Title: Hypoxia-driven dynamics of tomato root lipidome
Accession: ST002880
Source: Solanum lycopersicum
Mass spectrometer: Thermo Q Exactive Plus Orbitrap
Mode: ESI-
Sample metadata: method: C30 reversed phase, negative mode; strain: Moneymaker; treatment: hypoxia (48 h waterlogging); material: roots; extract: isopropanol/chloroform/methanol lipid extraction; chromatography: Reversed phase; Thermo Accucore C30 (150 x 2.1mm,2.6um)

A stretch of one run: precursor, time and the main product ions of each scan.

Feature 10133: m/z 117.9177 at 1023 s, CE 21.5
Peak,peak_mz,Intensity (%)
1,70.9375,4
2,99.9243,100
3,100.9244,15
4,101.9227,4
5,117.9177,41

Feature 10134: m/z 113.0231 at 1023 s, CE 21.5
Peak,peak_mz,Intensity (%)
1,68.9942,100

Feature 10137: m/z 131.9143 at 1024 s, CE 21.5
Peak,peak_mz,Intensity (%)
1,99.9241,6
2,100.9321,5
3,115.9193,100

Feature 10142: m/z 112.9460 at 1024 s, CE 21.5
Peak,peak_mz,Intensity (%)
1,68.9942,100

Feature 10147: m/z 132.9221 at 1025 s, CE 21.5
Peak,peak_mz,Intensity (%)
1,100.9320,8
2,115.9193,100
3,116.9194,5
4,132.9221,20

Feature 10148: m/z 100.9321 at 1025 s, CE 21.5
Peak,peak_mz,Intensity (%)
1,99.9243,32
2,100.8985,1
3,100.9245,33
4,100.9321,100
5,100.9623,1
6,101.0231,1

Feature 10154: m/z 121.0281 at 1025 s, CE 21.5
Peak,peak_mz,Intensity (%)
1,55.0394,2
2,56.9354,2
3,70.8980,10
4,94.0284,5
5,121.0281,100

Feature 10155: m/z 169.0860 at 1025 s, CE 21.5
Peak,peak_mz,Intensity (%)
1,71.0487,11
2,81.0769,3
3,97.0643,7
4,123.0801,5
5,125.0597,9
6,125.0958,100
7,141.0916,4
8,169.0860,34

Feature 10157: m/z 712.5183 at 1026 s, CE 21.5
Peak,peak_mz,Intensity (%)
1,100.9322,21
2,115.9193,37
3,158.9743,100

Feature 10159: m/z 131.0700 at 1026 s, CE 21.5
Peak,peak_mz,Intensity (%)
1,69.9961,31
2,70.0006,33
3,85.0643,15
4,87.0436,63
5,99.9243,50
6,111.9117,5
7,113.9248,100
8,115.1139,5
9,131.0701,38

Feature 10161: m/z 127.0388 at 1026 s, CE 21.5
Peak,peak_mz,Intensity (%)
1,56.9498,24
2,59.0838,19
3,83.0488,100
4,127.0384,40

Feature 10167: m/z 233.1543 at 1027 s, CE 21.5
Peak,peak_mz,Intensity (%)
1,55.9131,1
2,83.0486,1
3,97.0642,1
4,159.0648,2
5,188.9414,2
6,200.9397,1
7,201.9395,2
8,233.1540,100

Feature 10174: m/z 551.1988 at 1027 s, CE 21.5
Peak,peak_mz,Intensity (%)
1,68.9943,10
2,112.9842,100

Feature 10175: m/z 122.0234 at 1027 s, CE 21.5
Peak,peak_mz,Intensity (%)
1,63.9331,4
2,89.8604,4
3,94.0282,31
4,102.8781,5
5,122.0233,100

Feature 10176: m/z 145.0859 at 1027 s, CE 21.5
Peak,peak_mz,Intensity (%)
1,83.0485,4
2,99.9242,7
3,100.9321,51
4,101.0593,6
5,101.9324,6
6,115.9193,100
7,116.9193,13
8,116.9271,5
9,145.0856,3

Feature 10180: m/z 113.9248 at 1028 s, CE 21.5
Peak,peak_mz,Intensity (%)
1,59.0486,3
2,68.9942,77
3,69.9976,70
4,97.9300,9
5,113.9248,100

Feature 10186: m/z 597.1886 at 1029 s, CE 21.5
Peak,peak_mz,Intensity (%)
1,68.9943,4
2,100.9319,15
3,112.9844,11
4,115.9193,43
5,158.9744,100

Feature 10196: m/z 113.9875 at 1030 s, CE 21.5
Peak,peak_mz,Intensity (%)
1,68.9942,100
2,69.9976,92
3,97.9299,13
4,113.9874,16

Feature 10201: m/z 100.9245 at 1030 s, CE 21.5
Peak,peak_mz,Intensity (%)
1,99.9243,36
2,100.8998,1
3,100.9245,35
4,100.9321,100
5,101.0230,1

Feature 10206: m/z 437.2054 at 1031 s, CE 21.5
Peak,peak_mz,Intensity (%)
1,68.9942,12
2,112.9841,100
3,130.8608,4
4,291.1630,3
5,358.1751,4

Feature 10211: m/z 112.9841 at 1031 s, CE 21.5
Peak,peak_mz,Intensity (%)
1,68.9942,100
2,112.9842,10

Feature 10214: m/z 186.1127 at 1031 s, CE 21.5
Peak,peak_mz,Intensity (%)
1,99.9243,3
2,125.0958,65
3,127.8881,3
4,139.8881,4
5,141.9037,6
6,142.0942,4
7,142.8967,11
8,158.8918,16
9,186.1126,100

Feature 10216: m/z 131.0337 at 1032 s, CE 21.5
Peak,peak_mz,Intensity (%)
1,69.0331,8
2,71.9787,7
3,76.1072,6
4,81.9527,7
5,84.9287,7
6,85.0644,19
7,87.0436,53
8,99.9242,27
9,113.9249,100
10,131.0337,27

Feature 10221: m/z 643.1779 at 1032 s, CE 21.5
Peak,peak_mz,Intensity (%)
1,62.9445,3
2,65.8870,4
3,100.9321,18
4,115.9194,50
5,119.9590,4
6,158.9743,100
7,311.9102,4
8,579.1470,3
9,601.5161,4

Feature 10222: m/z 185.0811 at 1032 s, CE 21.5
Peak,peak_mz,Intensity (%)
1,59.0125,6
2,61.9954,5
3,123.0802,8
4,125.0958,23
5,139.8884,6
6,140.8987,52
7,141.0909,75
8,141.9035,7
9,156.8938,100
10,185.0812,57

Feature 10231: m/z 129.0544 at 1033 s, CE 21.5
Peak,peak_mz,Intensity (%)
1,54.0360,18
2,66.9867,19
3,84.9837,20
4,85.0279,100
5,88.8876,20
6,99.9243,73
7,101.0229,38
8,129.0548,59

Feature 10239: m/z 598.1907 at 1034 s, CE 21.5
Peak,peak_mz,Intensity (%)
1,100.9316,11
2,112.9840,12
3,115.9192,20
4,116.9196,5
5,158.9745,57
6,159.9747,27
7,160.8412,5
8,350.6870,5
9,552.5356,100
10,591.4927,5

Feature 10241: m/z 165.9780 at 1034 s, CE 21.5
Peak,peak_mz,Intensity (%)
1,91.1095,3
2,106.0903,3
3,122.0592,3
4,165.9780,100

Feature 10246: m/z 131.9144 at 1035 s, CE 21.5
Peak,peak_mz,Intensity (%)
1,99.9244,5
2,100.9322,6
3,115.9193,100

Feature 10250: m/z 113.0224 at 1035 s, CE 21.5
Peak,peak_mz,Intensity (%)
1,68.9942,100

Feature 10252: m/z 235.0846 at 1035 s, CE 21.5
Peak,peak_mz,Intensity (%)
1,56.9843,18
2,90.9318,65
3,102.9319,63
4,103.9189,39
5,106.9271,34
6,128.9844,31
7,145.0154,100
8,146.9585,71
9,173.0108,23
10,202.9381,50

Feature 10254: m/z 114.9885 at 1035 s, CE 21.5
Peak,peak_mz,Intensity (%)
1,68.9942,24
2,69.9403,19
3,97.9299,12
4,99.9243,100

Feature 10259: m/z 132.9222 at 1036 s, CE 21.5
Peak,peak_mz,Intensity (%)
1,100.9321,8
2,115.9193,100
3,116.9194,5
4,132.9221,20

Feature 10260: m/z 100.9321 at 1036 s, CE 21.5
Peak,peak_mz,Intensity (%)
1,99.9243,33
2,100.8991,1
3,100.9246,34
4,100.9321,100
5,101.0235,1
6,101.0595,1

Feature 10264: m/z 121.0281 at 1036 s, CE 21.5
Peak,peak_mz,Intensity (%)
1,70.8970,11
2,94.0283,4
3,121.0281,100

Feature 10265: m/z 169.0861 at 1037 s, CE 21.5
Peak,peak_mz,Intensity (%)
1,71.0487,6
2,97.0643,6
3,125.0594,9
4,125.0958,100
5,141.0908,3
6,169.0861,45

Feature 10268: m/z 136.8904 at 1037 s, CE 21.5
Peak,peak_mz,Intensity (%)
1,93.0329,32
2,136.8905,100

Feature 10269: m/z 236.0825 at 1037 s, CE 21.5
Peak,peak_mz,Intensity (%)
1,87.9239,10
2,91.9299,19
3,103.9188,29
4,156.8943,9
5,174.0088,26
6,176.0239,87
7,178.0399,100
8,203.9405,26
9,204.9397,16
10,236.0831,21

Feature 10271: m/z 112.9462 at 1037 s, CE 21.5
Peak,peak_mz,Intensity (%)
1,68.9942,100

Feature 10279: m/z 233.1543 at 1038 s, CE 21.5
Peak,peak_mz,Intensity (%)
1,83.0487,2
2,159.0646,3
3,176.9425,1
4,188.9421,2
5,200.9387,2
6,201.9402,3
7,233.1539,100

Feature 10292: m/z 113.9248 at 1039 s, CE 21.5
Peak,peak_mz,Intensity (%)
1,59.0486,2
2,68.9942,59
3,69.9976,52
4,97.9299,12
5,113.9248,100

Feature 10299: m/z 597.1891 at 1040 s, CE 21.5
Peak,peak_mz,Intensity (%)
1,100.9319,19
2,112.9842,13
3,115.9193,47
4,158.9744,100

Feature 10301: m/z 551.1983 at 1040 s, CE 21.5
Peak,peak_mz,Intensity (%)
1,68.9941,8
2,71.0446,9
3,112.9842,100

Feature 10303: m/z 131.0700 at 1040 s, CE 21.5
Peak,peak_mz,Intensity (%)
1,69.0330,5
2,85.0281,5
3,85.0644,24
4,87.0436,41
5,99.9241,35
6,113.9248,100
7,131.0698,28

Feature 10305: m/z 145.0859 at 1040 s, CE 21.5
Peak,peak_mz,Intensity (%)
1,83.0488,4
2,99.9242,4
3,100.9321,59
4,101.0593,3
5,101.9321,5
6,115.9193,100
7,116.9194,10
8,116.9273,4
9,145.0859,4

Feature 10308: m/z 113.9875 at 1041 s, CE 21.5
Peak,peak_mz,Intensity (%)
1,59.0488,4
2,68.9942,100
3,69.9976,88
4,97.9299,17
5,113.9877,20

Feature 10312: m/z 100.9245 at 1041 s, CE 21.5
Peak,peak_mz,Intensity (%)
1,83.9292,1
2,100.9245,100

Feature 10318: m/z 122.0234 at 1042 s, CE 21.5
Peak,peak_mz,Intensity (%)
1,77.8924,4
2,94.0283,30
3,122.0236,100

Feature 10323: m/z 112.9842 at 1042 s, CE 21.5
Peak,peak_mz,Intensity (%)
1,68.9942,100
2,112.9841,10

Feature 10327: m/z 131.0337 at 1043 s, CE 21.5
Peak,peak_mz,Intensity (%)
1,59.0125,7
2,66.0279,4
3,85.0276,6
4,85.0643,13
5,87.0436,49
6,98.9376,8
7,99.9241,36
8,113.0225,6
9,113.9247,100
10,131.0342,27

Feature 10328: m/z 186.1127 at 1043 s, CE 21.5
Peak,peak_mz,Intensity (%)
1,125.0957,61
2,127.8879,3
3,139.8884,4
4,141.9037,3
5,142.8970,12
6,158.8916,24
7,169.0866,3
8,186.1126,100

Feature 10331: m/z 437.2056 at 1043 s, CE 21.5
Peak,peak_mz,Intensity (%)
1,65.9926,3
2,68.9940,10
3,109.9668,4
4,112.9841,100
5,124.9371,4
6,218.8775,4
7,387.7373,4
8,390.0645,4

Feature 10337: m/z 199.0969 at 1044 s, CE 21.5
Peak,peak_mz,Intensity (%)
1,96.9242,18
2,117.1324,15
3,137.0954,17
4,154.8946,14
5,155.1061,67
6,155.8924,18
7,156.8936,61
8,166.8900,41
9,182.8593,35
10,199.0963,100

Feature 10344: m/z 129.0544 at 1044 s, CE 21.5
Peak,peak_mz,Intensity (%)
1,68.9662,100
2,68.9704,91
3,69.9041,6
4,85.0279,31
5,99.9242,20
6,101.0229,12
7,121.8564,6
8,129.0545,10

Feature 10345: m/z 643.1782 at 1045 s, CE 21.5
Peak,peak_mz,Intensity (%)
1,100.9322,21
2,115.9192,41
3,118.0928,4
4,158.9744,100
5,173.0660,4
6,249.1696,5
7,342.8577,5
8,432.8724,4
9,571.6979,4
10,625.5345,4

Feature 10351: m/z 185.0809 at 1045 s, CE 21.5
Peak,peak_mz,Intensity (%)
1,113.0593,5
2,123.0800,8
3,125.0959,17
4,138.8890,7
5,139.8880,5
6,140.8987,56
7,141.0907,66
8,141.9038,6
9,156.8936,100
10,185.0811,62

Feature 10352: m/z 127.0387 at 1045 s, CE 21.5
Peak,peak_mz,Intensity (%)
1,83.0488,100
2,99.0070,26
3,110.9147,19
4,127.0385,80

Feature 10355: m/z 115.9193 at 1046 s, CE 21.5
Peak,peak_mz,Intensity (%)
1,70.4437,2
2,99.9243,11
3,115.9193,100

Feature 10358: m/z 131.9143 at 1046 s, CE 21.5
Peak,peak_mz,Intensity (%)
1,71.0261,4
2,99.9242,7
3,100.9321,5
4,115.9193,100

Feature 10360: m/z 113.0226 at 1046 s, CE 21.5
Peak,peak_mz,Intensity (%)
1,68.9942,100

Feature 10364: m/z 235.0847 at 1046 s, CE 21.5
Peak,peak_mz,Intensity (%)
1,70.9460,76
2,89.9241,19
3,90.9320,57
4,102.9319,24
5,106.9267,19
6,128.9839,29
7,145.0154,100
8,146.9584,58
9,202.9389,62
10,203.9408,25

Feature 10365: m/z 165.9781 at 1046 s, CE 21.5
Peak,peak_mz,Intensity (%)
1,65.9766,3
2,116.9278,4
3,165.9780,100

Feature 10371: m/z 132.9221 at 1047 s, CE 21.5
Peak,peak_mz,Intensity (%)
1,100.9321,8
2,115.9193,100
3,116.9195,5
4,132.9222,18

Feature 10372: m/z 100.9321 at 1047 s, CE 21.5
Peak,peak_mz,Intensity (%)
1,99.9243,29
2,100.9019,1
3,100.9246,28
4,100.9321,100
5,100.9661,1
6,101.0232,1

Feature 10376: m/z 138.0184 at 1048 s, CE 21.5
Peak,peak_mz,Intensity (%)
1,59.9802,2
2,108.0200,11
3,109.8962,3
4,111.0074,4
5,138.0184,100

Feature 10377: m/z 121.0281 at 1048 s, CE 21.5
Peak,peak_mz,Intensity (%)
1,70.8970,12
2,94.0284,7
3,121.0281,100

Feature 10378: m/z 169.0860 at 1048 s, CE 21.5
Peak,peak_mz,Intensity (%)
1,69.0329,3
2,71.0124,4
3,71.0485,7
4,97.0644,6
5,125.0594,6
6,125.0959,100
7,169.0861,39

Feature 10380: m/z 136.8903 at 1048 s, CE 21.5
Peak,peak_mz,Intensity (%)
1,70.8985,7
2,70.9026,4
3,93.0331,19
4,94.0281,2
5,132.9386,2
6,136.8905,100

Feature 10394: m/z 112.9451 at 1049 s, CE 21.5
Peak,peak_mz,Intensity (%)
1,68.9942,100

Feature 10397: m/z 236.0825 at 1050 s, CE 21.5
Peak,peak_mz,Intensity (%)
1,91.9300,21
2,103.9187,35
3,135.9932,10
4,174.0090,19
5,176.0242,62
6,176.2223,7
7,178.0400,100
8,203.9402,21
9,204.9395,20
10,236.0835,14

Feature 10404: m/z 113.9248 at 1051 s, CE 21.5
Peak,peak_mz,Intensity (%)
1,59.0485,2
2,68.9942,61
3,69.9976,54
4,97.9298,14
5,113.9248,100

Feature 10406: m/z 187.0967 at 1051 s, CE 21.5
Peak,peak_mz,Intensity (%)
1,59.0122,2
2,99.9242,3
3,125.0957,50
4,126.0988,3
5,142.8969,10
6,143.8976,12
7,158.8920,15
8,159.8927,20
9,169.0861,2
10,187.0967,100

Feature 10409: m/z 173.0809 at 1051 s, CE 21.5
Peak,peak_mz,Intensity (%)
1,59.0122,4
2,70.9956,11
3,99.9242,12
4,111.0801,58
5,115.9192,10
6,116.9273,13
7,127.1113,5
8,129.0909,5
9,129.8780,17
10,173.0809,100

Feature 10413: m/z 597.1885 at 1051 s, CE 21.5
Peak,peak_mz,Intensity (%)
1,100.9320,16
2,112.9842,12
3,115.9193,46
4,158.9742,100
5,269.0152,4
6,308.9346,4
7,405.0978,3

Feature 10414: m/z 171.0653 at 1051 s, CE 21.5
Peak,peak_mz,Intensity (%)
1,53.0130,7
2,127.0751,100
3,127.1115,16
4,171.0651,46

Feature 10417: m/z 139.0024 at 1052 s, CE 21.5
Peak,peak_mz,Intensity (%)
1,54.9361,18
2,63.9039,18
3,96.9588,22
4,111.0073,63
5,117.0241,19
6,139.0033,100

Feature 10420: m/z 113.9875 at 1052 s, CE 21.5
Peak,peak_mz,Intensity (%)
1,59.0486,5
2,68.9942,100
3,69.9976,91
4,97.9298,24
5,113.9877,19

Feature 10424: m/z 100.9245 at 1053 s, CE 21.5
Peak,peak_mz,Intensity (%)
1,99.9243,35
2,100.9246,32
3,100.9321,100
4,100.9669,1

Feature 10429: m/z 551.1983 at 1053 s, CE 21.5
Peak,peak_mz,Intensity (%)
1,68.9943,13
2,112.9842,100
3,310.3312,3

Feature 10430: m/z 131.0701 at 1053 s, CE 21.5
Peak,peak_mz,Intensity (%)
1,51.0353,6
2,65.0597,6
3,69.0329,9
4,85.0643,15
5,87.0436,43
6,98.9376,6
7,99.9242,31
8,113.9248,100
9,131.0699,29

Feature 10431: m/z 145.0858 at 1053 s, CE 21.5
Peak,peak_mz,Intensity (%)
1,83.0485,4
2,99.9242,8
3,100.9321,62
4,101.0591,3
5,101.9323,6
6,115.9193,100
7,116.9193,11
8,116.9271,4

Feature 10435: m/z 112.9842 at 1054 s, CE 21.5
Peak,peak_mz,Intensity (%)
1,68.9942,100
2,112.9841,10

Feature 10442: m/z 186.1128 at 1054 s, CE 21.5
Peak,peak_mz,Intensity (%)
1,97.0642,2
2,125.0958,59
3,127.8881,2
4,139.8881,7
5,142.0948,2
6,142.8972,14
7,143.1062,2
8,158.8919,23
9,169.0863,2
10,186.1125,100

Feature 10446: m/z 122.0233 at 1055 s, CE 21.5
Peak,peak_mz,Intensity (%)
1,86.0888,5
2,94.0284,37
3,95.0124,6
4,118.8969,5
5,122.0233,100

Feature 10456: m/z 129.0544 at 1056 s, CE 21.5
Peak,peak_mz,Intensity (%)
1,53.9788,19
2,66.9486,18
3,85.0281,100
4,99.9243,77
5,101.0230,54
6,129.0541,28

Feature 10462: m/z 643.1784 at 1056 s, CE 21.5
Peak,peak_mz,Intensity (%)
1,71.0123,25
2,100.9323,21
3,115.9192,49
4,116.9045,4
5,158.9743,100
6,344.1783,6
7,348.4064,5
8,382.0373,4

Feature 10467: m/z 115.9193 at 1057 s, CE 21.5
Peak,peak_mz,Intensity (%)
1,97.9298,1
2,99.9242,12
3,115.9193,100

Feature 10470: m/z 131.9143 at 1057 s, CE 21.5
Peak,peak_mz,Intensity (%)
1,99.9243,7
2,100.9320,6
3,115.9193,100

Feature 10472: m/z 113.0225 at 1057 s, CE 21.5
Peak,peak_mz,Intensity (%)
1,68.9942,100

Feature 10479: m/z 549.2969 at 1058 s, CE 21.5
Peak,peak_mz,Intensity (%)
1,168.8015,89
2,248.9149,75
3,466.4864,100
4,521.9103,84

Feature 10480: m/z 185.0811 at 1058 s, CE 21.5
Peak,peak_mz,Intensity (%)
1,98.0087,4
2,123.0801,10
3,125.0956,19
4,127.8884,5
5,140.8986,61
6,141.0548,4
7,141.0909,65
8,156.8937,100
9,176.0226,5
10,185.0812,42

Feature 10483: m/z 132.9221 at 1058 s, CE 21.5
Peak,peak_mz,Intensity (%)
1,100.9321,9
2,115.9193,100
3,116.9195,4
4,132.9221,22

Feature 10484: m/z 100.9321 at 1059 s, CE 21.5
Peak,peak_mz,Intensity (%)
1,99.9243,30
2,100.8983,1
3,100.9246,29
4,100.9321,100

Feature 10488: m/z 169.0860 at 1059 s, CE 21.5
Peak,peak_mz,Intensity (%)
1,71.0488,12
2,97.0644,5
3,125.0595,7
4,125.0958,100
5,169.0859,53

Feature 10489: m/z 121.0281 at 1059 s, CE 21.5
Peak,peak_mz,Intensity (%)
1,93.9255,2
2,94.0282,8
3,121.0281,100

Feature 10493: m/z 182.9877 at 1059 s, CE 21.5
Peak,peak_mz,Intensity (%)
1,68.9942,11
2,69.0686,51
3,69.0729,17
4,112.9842,100
5,125.8905,6
6,137.8911,10
7,138.8689,4
8,139.0755,5
9,139.1118,8
10,139.9072,8

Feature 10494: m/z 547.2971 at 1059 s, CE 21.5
Peak,peak_mz,Intensity (%)
1,52.9915,23
2,60.9168,25
3,70.9006,100
4,112.9839,26
5,402.3438,26

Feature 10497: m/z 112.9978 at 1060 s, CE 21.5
Peak,peak_mz,Intensity (%)
1,68.9942,100

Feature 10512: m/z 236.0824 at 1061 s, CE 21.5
Peak,peak_mz,Intensity (%)
1,91.9298,25
2,103.9188,21
3,107.9249,12
4,162.8917,9
5,174.0087,21
6,176.0242,69
7,178.0398,100
8,203.9410,24
9,204.9390,13
10,236.0835,25

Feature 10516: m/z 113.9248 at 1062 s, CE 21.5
Peak,peak_mz,Intensity (%)
1,59.0487,3
2,68.9942,64
3,69.9976,53
4,97.9299,12
5,113.9248,100
